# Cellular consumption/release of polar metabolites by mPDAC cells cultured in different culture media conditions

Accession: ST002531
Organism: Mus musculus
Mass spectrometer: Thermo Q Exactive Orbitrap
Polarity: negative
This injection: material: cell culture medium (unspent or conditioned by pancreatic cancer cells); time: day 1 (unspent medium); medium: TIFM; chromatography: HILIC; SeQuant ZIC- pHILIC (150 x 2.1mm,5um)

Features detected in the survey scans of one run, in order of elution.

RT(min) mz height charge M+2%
9.95 752.093 7.0e4 - -
9.95 755.096 5.0e4 - -
9.95 880.112 4.5e4 - -
9.95 586.758 3.3e4 - -
9.95 128.009 3.2e4 - -
9.95 74.025 3.1e4 - -
9.95 312.353 2.8e4 - -
9.95 504.054 2.5e4 - -
9.95 212.053 2.5e4 - -
9.95 155.717 2.3e4 - -
9.95 109.239 2.2e4 - -
9.95 89.206 2.0e4 - -
9.95 105.986 2.0e4 - -
9.97 286.062 7.0e4 - -
9.97 505.062 5.4e4 - -
9.97 423.970 5.1e4 - -
9.97 553.765 4.3e4 - -
9.97 256.063 4.2e4 - -
9.97 159.535 3.2e4 - -
9.97 108.137 2.1e4 - -
9.97 73.602 1.9e4 - -
9.99 129.016 1.0e5 - -
9.99 124.023 9.8e4 - -
9.99 123.995 9.2e4 - -
9.99 114.020 8.0e4 - -
9.99 159.476 7.0e4 - -
9.99 124.017 6.4e4 - -
9.99 130.088 4.9e4 - -
9.99 94.992 3.9e4 - -
9.99 649.057 3.5e4 - -
9.99 81.046 3.1e4 - -
9.99 121.110 2.9e4 - -
9.99 94.773 2.7e4 - -
9.99 79.956 2.7e4 - -
9.99 87.046 2.2e4 - -
9.99 81.197 2.0e4 - -
10.01 167.005 5.5e4 - -
10.01 411.496 2.6e4 - -
10.01 117.049 2.5e4 - -
10.03 100.041 1.2e5 - -
